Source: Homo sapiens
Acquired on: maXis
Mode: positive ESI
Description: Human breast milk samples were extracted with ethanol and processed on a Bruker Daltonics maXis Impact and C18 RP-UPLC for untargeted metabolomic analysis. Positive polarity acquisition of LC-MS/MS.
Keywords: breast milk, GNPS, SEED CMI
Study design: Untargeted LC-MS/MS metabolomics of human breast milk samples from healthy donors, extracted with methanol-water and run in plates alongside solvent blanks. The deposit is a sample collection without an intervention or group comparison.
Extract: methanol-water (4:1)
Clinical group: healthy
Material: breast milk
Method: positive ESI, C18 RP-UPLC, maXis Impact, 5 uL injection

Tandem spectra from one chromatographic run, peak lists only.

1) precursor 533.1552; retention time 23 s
362.0956 (999), 272.0651 (426), 353.0901 (412), 191.0385 (390), 200.0438 (285), 263.0598 (245), 281.0692 (207), 182.0332 (183), 321.0493 (175), 344.0841 (117), 261.0295 (108), 279.0370 (70), 363.0956 (60), 381.0721 (54), 332.0876 (48), 242.0556 (44), 363.0566 (43)

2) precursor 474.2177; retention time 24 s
132.1021 (999), 86.0981 (306), 127.0369 (109), 132.0774 (88), 279.0386 (60), 86.1197 (55), 163.0636 (46), 274.9798 (43), 147.0688 (41), 101.0230 (41)

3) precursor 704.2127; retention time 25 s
365.1052 (999), 362.0961 (283), 163.0597 (113), 366.1088 (64), 353.0916 (49), 325.1116 (42), 145.0488 (40)

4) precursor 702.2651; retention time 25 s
362.0965 (999), 163.0599 (449), 353.0911 (180), 325.1117 (166), 145.0494 (161), 365.1059 (136), 363.0955 (99), 272.0672 (70), 343.1233 (66), 281.0706 (42)

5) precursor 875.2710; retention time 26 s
362.0969 (999), 533.1544 (125), 363.0971 (99), 533.6566 (56), 353.0889 (43)

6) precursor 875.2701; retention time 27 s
362.0969 (999), 533.1508 (110), 363.0996 (61), 533.6574 (44), 353.0898 (44)

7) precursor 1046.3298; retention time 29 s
362.0970 (999), 533.1545 (359), 365.1064 (204), 533.6578 (174), 363.0959 (109), 534.1567 (63), 343.1261 (58), 163.0622 (56), 325.1144 (46), 364.0947 (43)

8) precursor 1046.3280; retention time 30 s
362.0954 (999), 533.1546 (464), 533.6566 (185), 365.1051 (148), 163.0597 (71), 363.0981 (58), 534.1577 (51), 343.1188 (47)

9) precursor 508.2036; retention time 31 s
120.0811 (999), 166.0857 (776), 365.1045 (516), 121.0837 (148), 131.0500 (94), 167.0929 (93), 261.0262 (70), 145.0500 (69), 264.0692 (53), 107.0554 (51), 147.0591 (50), 163.0623 (47), 168.0934 (46), 279.0366 (46), 85.0275 (45), 120.1175 (43), 182.0365 (43), 191.0392 (42), 166.1264 (41)

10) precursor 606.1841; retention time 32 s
362.0975 (999), 353.0952 (390), 264.0660 (269), 191.0384 (156), 272.0684 (146), 200.0453 (115), 281.0680 (93), 435.1204 (76), 344.0854 (64), 265.0700 (59), 279.0422 (59), 321.0498 (52), 174.0375 (46), 366.1234 (42), 483.0964 (41), 323.0902 (40)

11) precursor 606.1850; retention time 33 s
362.0964 (999), 435.1246 (454), 353.0935 (434), 281.0704 (198), 272.0620 (172), 182.0317 (159), 265.0706 (135), 263.0618 (118), 200.0467 (116), 191.0407 (112), 273.0659 (112), 321.0493 (111), 344.0875 (99), 436.1235 (95), 365.1126 (93), 159.0004 (83), 279.0461 (82), 261.0245 (76), 235.0450 (65), 98.0294 (60), 333.0524 (58), 363.0884 (58), 264.2115 (56), 264.0600 (53), 332.0864 (52), 437.1558 (51), 127.0383 (51), 255.0619 (48)

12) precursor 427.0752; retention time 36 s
279.0383 (999), 261.0260 (634), 170.9962 (354), 189.0069 (237), 237.0269 (180), 158.9964 (154), 201.0048 (150), 297.0504 (112), 213.0060 (105), 219.0154 (99), 177.0114 (94), 195.0512 (89), 203.0237 (89), 427.0724 (88), 280.0392 (80), 165.0123 (78), 355.1947 (71), 140.9886 (67), 365.0999 (66), 260.1040 (65), 194.0209 (64), 240.0274 (64), 203.0503 (62), 129.9639 (59), 185.0180 (57), 195.0166 (57), 182.0331 (56), 162.0125 (55)

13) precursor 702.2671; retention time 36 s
362.0967 (999), 163.0609 (381), 353.0915 (168), 365.1058 (126), 145.0500 (119), 325.1136 (116), 272.0658 (101), 281.0700 (86), 343.1234 (54), 363.0983 (52), 127.0405 (42)

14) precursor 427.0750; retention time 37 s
279.0391 (999), 261.0267 (573), 189.0070 (237), 177.0065 (186), 213.0044 (147), 158.9971 (143), 98.9758 (140), 237.0282 (139), 201.0048 (138), 170.9995 (133), 140.9875 (130), 280.0386 (125), 185.0362 (92), 185.0112 (91), 231.0243 (85), 321.0549 (84), 124.9919 (82), 179.0212 (79), 191.0437 (78), 201.0278 (72), 362.1123 (67), 297.0491 (62), 201.0543 (59), 281.0707 (54), 195.0056 (53), 203.0255 (53), 161.0263 (51), 255.0365 (49)

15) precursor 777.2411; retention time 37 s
435.1251 (999), 362.0976 (576), 433.0224 (278), 397.0455 (171), 436.1302 (143), 353.0895 (117), 435.0113 (112), 277.0016 (70), 415.0573 (64), 272.0665 (63), 363.0955 (62), 365.1015 (57), 273.0727 (55), 436.0119 (49), 437.1234 (48), 364.1127 (41)

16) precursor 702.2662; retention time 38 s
362.0959 (999), 163.0598 (249), 365.1055 (175), 353.0912 (145), 325.1132 (142), 145.0493 (113), 281.0682 (71), 272.0662 (69), 344.0860 (59), 263.0593 (51), 363.1004 (51), 332.0856 (46), 164.0636 (46)

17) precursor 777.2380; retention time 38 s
435.1253 (999), 362.0950 (838), 433.0209 (172), 353.0899 (150), 397.0435 (145), 277.0047 (138), 436.1235 (134), 272.0624 (107), 435.0310 (102), 381.0645 (100), 365.1021 (86), 264.0657 (81), 363.1096 (63), 483.1096 (63), 281.0673 (61), 263.0624 (56), 379.0381 (56), 295.0176 (53), 279.0033 (52), 345.1008 (50), 338.0216 (49), 294.0013 (46), 395.0436 (45), 398.0493 (45), 337.0209 (42), 603.1744 (41)

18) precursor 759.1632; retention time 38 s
483.1042 (999), 321.0495 (802), 603.1446 (606), 435.0578 (597), 261.0278 (563), 417.0466 (444), 279.0365 (368), 419.0407 (283), 437.0540 (273), 484.1125 (202), 418.0423 (189), 393.0691 (136), 381.0722 (131), 348.0040 (115), 605.1452 (88), 479.0892 (87), 297.0542 (85), 163.0607 (82), 281.0389 (82), 261.0976 (74), 365.1027 (71), 442.0927 (67), 322.0631 (66), 604.1549 (64), 482.0099 (62), 533.8930 (60), 349.0893 (55), 140.0694 (55)

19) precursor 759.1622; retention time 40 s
483.1027 (999), 321.0462 (808), 417.0444 (556), 435.0543 (504), 279.0357 (401), 603.1545 (386), 261.0267 (330), 484.1087 (295), 437.0569 (181), 604.1457 (165), 436.0587 (132), 487.0981 (110), 759.1606 (96), 485.1074 (84), 543.1187 (78), 419.0462 (69), 418.0468 (62), 322.0531 (56), 365.1028 (54), 405.0619 (51), 513.1168 (51), 529.0079 (49), 411.0186 (48), 382.0845 (47), 458.0667 (47), 588.0941 (46), 471.5429 (45), 185.0083 (45)

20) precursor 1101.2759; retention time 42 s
603.1417 (999), 483.0982 (414), 759.1653 (386), 761.1625 (334), 435.0600 (325), 365.1071 (223), 723.1701 (100), 417.0376 (99), 723.2051 (97), 762.1887 (89), 760.1755 (84), 362.0931 (82), 436.0528 (79), 706.5322 (79), 750.1254 (71), 442.0966 (70), 608.6404 (68), 647.0448 (67), 322.0583 (65), 334.0522 (64), 366.1118 (62), 604.1895 (62), 470.0425 (60), 605.1733 (60), 484.0995 (59), 604.1545 (58), 647.6024 (56), 708.9261 (55)

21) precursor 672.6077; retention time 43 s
362.0943 (999), 272.0618 (360), 182.0312 (325), 191.0390 (258), 321.0477 (244), 263.0584 (241), 365.1088 (204), 344.0825 (175), 281.0682 (150), 279.0377 (147), 353.0900 (141), 200.0431 (128), 261.0257 (116), 483.0970 (108), 622.0455 (88), 385.0588 (86), 254.0498 (85), 349.0849 (84), 313.0041 (77), 212.0444 (76), 328.0762 (76), 363.0046 (74), 475.5813 (70), 193.0327 (69), 491.5366 (69), 273.0637 (68), 363.0686 (67), 520.5508 (65)

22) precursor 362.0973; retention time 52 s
257.1372 (999), 191.0388 (954), 279.0466 (682), 127.0388 (671), 276.9986 (604), 189.0142 (597), 347.0908 (574), 89.0590 (529), 284.8670 (518), 261.0257 (473), 91.0387 (451), 219.0075 (421), 202.0155 (418), 248.0322 (403), 109.0277 (391), 192.9983 (388), 116.9827 (373), 105.0067 (369), 170.0354 (365), 272.0575 (358), 305.0949 (358), 273.0229 (332), 243.9328 (328), 280.0441 (328), 203.0481 (324), 161.9075 (317), 163.0733 (317), 301.1392 (313)

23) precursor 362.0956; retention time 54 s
279.0421 (999), 327.9534 (836), 166.0095 (827), 171.0007 (783), 261.0244 (739), 99.0424 (726), 182.0285 (599), 136.0165 (594), 158.9932 (585), 189.9768 (577), 129.0210 (559), 287.0245 (546), 128.0209 (519), 161.0238 (502), 319.2094 (502), 97.0259 (458), 247.0871 (458), 257.1343 (453), 105.0401 (449), 264.8286 (444), 194.9963 (436), 167.0248 (427), 271.9412 (427), 347.0927 (427), 91.0389 (422), 187.0166 (418), 215.9007 (418), 171.9708 (414)

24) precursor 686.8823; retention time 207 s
230.1131 (999), 183.1478 (723), 211.1433 (643), 572.3259 (638), 282.1805 (469), 119.0817 (453), 195.0768 (354), 252.1102 (313), 413.7350 (276), 365.2068 (264), 448.2331 (250), 470.2737 (189), 615.3613 (178), 202.1184 (172), 365.7007 (158), 457.2694 (152), 110.0686 (149), 617.3792 (149), 587.3681 (133), 178.0516 (132), 519.2749 (127), 520.2823 (127), 440.2484 (123), 184.1490 (117), 150.0580 (113), 412.2163 (110), 514.2814 (109), 205.1146 (107)

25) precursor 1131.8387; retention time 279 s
183.1489 (999), 213.1576 (889), 211.1458 (773), 354.1745 (627), 862.4803 (623), 310.2116 (571), 280.1666 (550), 205.1186 (537), 572.3275 (440), 453.2433 (417), 169.1359 (409), 408.2274 (402), 226.1190 (372), 298.1801 (366), 552.3130 (354), 553.3163 (352), 426.2336 (322), 282.1798 (322), 197.1277 (319), 423.2933 (301), 325.1859 (294), 729.4136 (284), 448.2352 (265), 281.1731 (263), 230.1160 (255), 784.9434 (249), 454.2452 (242), 311.2156 (238)

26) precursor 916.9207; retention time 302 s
226.1189 (999), 183.1487 (495), 211.1452 (358), 624.3713 (283), 323.1712 (263), 507.2226 (261), 354.1722 (244), 436.2531 (243), 129.1019 (239), 110.0723 (226), 212.1431 (224), 327.1664 (223), 453.2414 (207), 697.3740 (195), 598.3050 (188), 552.3143 (172), 115.0890 (160), 101.0707 (158), 511.2870 (156), 198.1228 (150), 663.4194 (142), 448.2348 (140), 205.1172 (137), 227.1184 (137), 339.2050 (132), 604.3401 (131), 309.1566 (130), 641.3773 (123)

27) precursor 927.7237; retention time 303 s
226.1180 (999), 183.1463 (425), 110.0715 (393), 257.1206 (294), 211.1460 (280), 640.3948 (276), 355.1800 (270), 511.2887 (246), 197.1279 (239), 323.1672 (238), 444.2394 (232), 862.4836 (229), 159.0927 (218), 227.1177 (212), 246.1306 (212), 243.1439 (207), 598.3003 (206), 101.0729 (205), 354.1812 (200), 436.2556 (198), 136.0751 (197), 325.1824 (193), 599.2981 (180), 146.0914 (176), 115.0865 (170), 453.2440 (170), 198.1240 (169), 507.2275 (157)

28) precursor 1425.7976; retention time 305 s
226.1174 (999), 436.2561 (706), 511.2873 (326), 183.1478 (319), 323.1722 (312), 470.2454 (310), 211.1443 (278), 624.3695 (261), 327.1655 (257), 640.3774 (226), 1059.6240 (223), 440.2507 (186), 1190.4122 (178), 697.3721 (177), 198.1222 (172), 227.1194 (169), 640.8831 (160), 598.2999 (155), 408.2630 (152), 625.3704 (148), 487.2642 (143), 309.1547 (134), 1190.6666 (124), 437.2571 (123), 1060.6324 (119), 493.2748 (118), 257.1243 (113), 1190.1693 (113)

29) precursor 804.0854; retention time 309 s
226.1204 (999), 211.1441 (448), 183.1513 (341), 323.1749 (337), 436.2503 (304), 129.1020 (287), 252.1077 (262), 507.2283 (252), 354.1774 (232), 309.1557 (225), 327.1647 (212), 444.2311 (210), 640.3605 (188), 217.1339 (187), 226.1536 (182), 101.0725 (166), 408.2232 (157), 663.4296 (151), 565.3087 (150), 110.0704 (149), 339.2038 (149), 453.2522 (147), 185.1246 (145), 205.1165 (137), 227.1225 (137), 408.2478 (135), 583.8356 (135), 569.3107 (133)

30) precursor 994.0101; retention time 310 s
226.1181 (999), 211.1419 (602), 183.1490 (516), 624.3723 (290), 323.1737 (252), 354.1762 (247), 470.2487 (231), 453.2428 (213), 227.1170 (208), 512.2908 (200), 436.2528 (198), 598.3035 (192), 110.0701 (181), 507.2205 (180), 584.3420 (172), 181.0956 (170), 226.1547 (168), 242.1484 (153), 339.2015 (153), 355.1847 (147), 365.2150 (140), 625.3619 (139), 626.3883 (137), 101.0735 (136), 725.4373 (135), 583.8440 (133), 753.4431 (133), 511.2835 (133)

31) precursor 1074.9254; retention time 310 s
226.1184 (999), 183.1473 (541), 211.1436 (332), 323.1694 (261), 226.1559 (255), 354.1785 (240), 598.3043 (233), 198.1212 (209), 663.4191 (209), 327.1635 (198), 339.2006 (192), 640.3712 (191), 641.3777 (185), 624.3722 (185), 753.4355 (183), 436.2548 (181), 408.2662 (174), 470.2444 (169), 129.1048 (164), 309.1563 (164), 640.8894 (162), 697.3699 (162), 511.2964 (160), 507.2274 (158), 228.1333 (154), 294.1839 (149), 905.4854 (145), 453.2513 (142)

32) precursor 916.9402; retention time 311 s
226.1177 (999), 183.1493 (499), 211.1449 (398), 323.1700 (285), 354.1789 (244), 624.3749 (238), 507.2212 (205), 640.3776 (197), 198.1216 (195), 110.0716 (192), 436.2562 (178), 598.2999 (167), 115.0878 (156), 325.1863 (155), 511.2907 (138), 327.1668 (135), 339.2017 (134), 217.1324 (130), 226.1540 (130), 753.4441 (129), 640.8849 (126), 197.1288 (124), 242.1488 (120), 583.8387 (117), 631.3715 (117), 484.7912 (115), 453.2476 (113), 169.1351 (110)

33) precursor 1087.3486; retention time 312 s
226.1180 (999), 183.1490 (641), 436.2539 (564), 286.1386 (442), 354.1757 (381), 399.2241 (355), 381.2052 (350), 268.1275 (349), 211.1438 (329), 598.2968 (320), 323.1720 (314), 624.3697 (302), 371.2274 (286), 327.1693 (207), 572.8307 (184), 339.2023 (181), 228.1348 (179), 862.4774 (178), 205.1180 (165), 250.1189 (165), 470.2434 (163), 426.2345 (160), 1060.9158 (158), 572.3278 (155), 382.2146 (152), 197.1292 (151), 511.2854 (151), 355.1720 (151)

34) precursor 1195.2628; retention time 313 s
226.1195 (999), 268.1302 (731), 381.2084 (538), 436.2544 (500), 399.2226 (484), 183.1472 (402), 286.1373 (349), 1143.6489 (343), 511.2852 (317), 598.3078 (308), 371.2314 (306), 211.1459 (281), 470.2458 (280), 354.1770 (262), 257.1258 (242), 624.3746 (232), 1060.6034 (225), 1059.6249 (218), 453.2489 (210), 572.3323 (199), 437.2561 (198), 187.1407 (194), 327.1696 (191), 227.1180 (187), 663.4053 (178), 396.2234 (176), 323.1780 (173), 205.1151 (171)

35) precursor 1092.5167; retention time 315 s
226.1178 (999), 183.1486 (562), 268.1321 (516), 399.2256 (459), 286.1388 (451), 211.1490 (447), 323.1698 (389), 381.2135 (339), 185.0913 (298), 598.3019 (275), 371.2255 (260), 327.1692 (251), 354.1721 (251), 436.2506 (241), 227.1202 (206), 287.1431 (200), 339.1968 (188), 1060.6024 (185), 115.0848 (167), 104.0519 (155), 356.1966 (154), 507.2297 (151), 282.1861 (140), 1004.5936 (133), 269.1301 (133), 159.0881 (132), 664.3894 (132), 845.4145 (130)

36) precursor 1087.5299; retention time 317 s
226.1192 (999), 268.1301 (640), 286.1373 (465), 436.2580 (389), 323.1706 (367), 381.2108 (333), 399.2202 (321), 624.3708 (294), 183.1478 (287), 198.1227 (270), 211.1447 (260), 327.1640 (249), 507.2230 (241), 354.1754 (218), 1059.6221 (211), 862.4752 (210), 470.2480 (201), 371.2307 (197), 339.2018 (187), 598.3055 (187), 426.2357 (180), 697.3682 (168), 226.1577 (168), 453.2507 (166), 115.0899 (164), 325.1847 (161), 511.2880 (157), 784.9586 (153)

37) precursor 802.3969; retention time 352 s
337.2720 (999), 220.0378 (313), 338.2769 (266), 556.3044 (94), 268.0547 (77), 430.1133 (60), 437.1861 (51)

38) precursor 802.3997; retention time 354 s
337.2728 (999), 220.0373 (405), 338.2773 (115), 556.3014 (108), 766.3844 (63), 604.3223 (62), 557.3116 (56), 250.0481 (46), 586.3353 (46), 339.2816 (45), 184.0730 (42), 430.1149 (42)

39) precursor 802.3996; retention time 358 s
337.2729 (999), 556.3043 (699), 338.2765 (264), 538.2929 (252), 557.3082 (221), 220.0378 (132), 586.3104 (126), 152.0710 (116), 188.0927 (94), 134.0593 (83), 558.3109 (74), 122.0609 (56), 350.1365 (54), 605.3247 (50), 294.0725 (49), 539.2942 (45), 604.3170 (45), 604.3486 (44), 221.0408 (41), 568.3022 (41)

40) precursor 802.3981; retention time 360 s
337.2747 (999), 556.3038 (859), 338.2780 (346), 557.3047 (287), 538.2892 (216), 170.0804 (147), 604.3347 (111), 539.2996 (101), 152.0697 (100), 586.3138 (96), 220.0400 (96), 558.3073 (76), 188.0909 (69), 622.3389 (67), 122.0606 (63), 184.0685 (56), 587.3199 (55), 140.0684 (53), 350.1429 (51), 569.2941 (47), 478.2909 (45), 568.2916 (41)

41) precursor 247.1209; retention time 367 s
247.1212 (999), 230.1161 (261), 229.1101 (169), 211.1101 (163), 147.0382 (110), 207.0304 (101), 229.0312 (96), 153.0145 (95), 174.1017 (92), 185.1241 (92), 124.0903 (86), 177.0900 (86), 213.0829 (85), 119.0054 (78), 195.0662 (74), 213.1353 (72)

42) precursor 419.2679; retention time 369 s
265.1313 (999), 247.1217 (829), 229.1125 (266), 283.1397 (165), 211.0991 (111), 266.1335 (110), 248.1228 (58)

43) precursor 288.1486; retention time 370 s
265.1335 (999), 247.1206 (756), 211.0992 (300), 229.1182 (198), 266.1355 (163), 283.1389 (136), 149.0116 (113), 248.1253 (111), 249.1547 (88), 160.0065 (78), 169.9628 (76), 224.0735 (74), 214.1572 (72), 199.0683 (71), 248.2192 (64), 267.1248 (64), 119.0175 (62), 124.9828 (62), 225.0396 (62), 177.0301 (61), 269.1777 (61), 195.0590 (60), 216.9974 (58), 164.9846 (57), 213.0960 (57), 247.1817 (56), 212.1062 (55), 221.1187 (55)

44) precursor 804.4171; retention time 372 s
339.2894 (999), 220.0374 (207), 340.2921 (165), 184.0675 (143), 558.3333 (130), 448.1332 (104), 606.3307 (99), 767.9943 (94), 681.9602 (85), 250.0370 (83), 265.2548 (78), 483.0736 (74), 304.0862 (71), 217.1306 (69), 606.0110 (68), 131.0016 (67), 466.1129 (67), 453.0790 (66), 794.2173 (65), 566.1140 (65), 626.8452 (64), 632.3768 (64), 339.4180 (63), 379.2141 (63), 393.1698 (63), 314.0249 (61), 344.9939 (61), 276.8881 (60)

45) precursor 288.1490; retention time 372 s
265.1331 (999), 247.1211 (863), 211.0996 (361), 229.1010 (135), 190.9644 (114), 91.0557 (95), 283.1454 (89), 82.0743 (85), 111.0818 (82), 213.1326 (77), 167.0237 (76), 154.9438 (74), 267.1324 (68), 223.2024 (67), 150.1316 (65), 146.9484 (64), 228.9416 (63), 189.0034 (63), 180.0508 (62), 240.9960 (59), 284.1448 (59), 131.0114 (58), 136.9311 (55), 111.0435 (55), 248.1207 (52)

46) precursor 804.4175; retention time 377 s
339.2884 (999), 558.3152 (607), 540.3062 (270), 152.0698 (223), 559.3228 (195), 340.2930 (178), 588.3265 (112), 122.0600 (87), 606.3395 (87), 804.4133 (75), 307.0104 (71), 570.3384 (66), 220.0369 (65), 541.3105 (64), 184.0806 (59), 669.3513 (56), 669.2178 (55), 598.0028 (54), 187.0306 (53), 530.3079 (51), 337.2900 (49), 339.3660 (49), 768.4266 (49), 531.1329 (47), 642.3609 (46), 298.1873 (46), 177.1627 (45), 622.0380 (45)

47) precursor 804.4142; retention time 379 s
558.3171 (999), 339.2881 (999), 540.3112 (300), 294.0718 (189), 559.3215 (188), 340.2869 (172), 152.0726 (167), 140.0710 (128), 188.0924 (120), 220.0400 (117), 588.3141 (110), 206.1049 (101), 341.3005 (98), 804.4086 (96), 170.0827 (90), 560.3380 (80), 122.0597 (77), 473.1957 (76), 276.0594 (64), 606.3359 (63), 343.0891 (62), 572.3259 (62), 237.0199 (58), 349.0103 (55), 559.4779 (55), 419.2491 (54), 480.3028 (54), 786.4084 (54)

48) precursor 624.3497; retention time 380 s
622.0294 (999), 540.0051 (130), 337.2733 (56), 477.9883 (52)

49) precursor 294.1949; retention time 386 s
275.1549 (999), 167.0212 (308), 149.0128 (294), 276.1552 (232), 131.0014 (222), 223.0479 (193), 257.1409 (186), 239.1317 (151), 95.0846 (103), 112.9921 (53), 145.1020 (50), 257.2089 (45), 237.1103 (43)

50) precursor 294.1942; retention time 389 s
275.1530 (999), 167.0235 (341), 257.1413 (314), 149.0107 (298), 223.0511 (283), 131.0008 (280), 239.1289 (205), 95.0861 (99), 183.1763 (86), 98.9784 (73), 112.9900 (70), 276.1607 (66), 112.0299 (50), 240.1391 (45), 82.9790 (42), 135.1168 (42), 86.9771 (40), 191.0168 (40)

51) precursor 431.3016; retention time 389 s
275.1530 (999), 131.0005 (689), 331.1802 (671), 223.0472 (598), 349.1891 (589), 257.1426 (439), 167.0229 (435), 293.1662 (394), 203.1115 (311), 294.1951 (302), 149.0104 (301), 112.0288 (280), 351.1966 (128), 276.1636 (127), 332.1815 (112), 239.1357 (110), 313.1667 (109), 311.1821 (100), 295.1955 (100), 257.2114 (88), 335.1763 (83), 294.1643 (81), 367.1626 (77), 212.0778 (74), 277.1454 (69), 267.8552 (68), 224.0512 (68), 294.1246 (66)
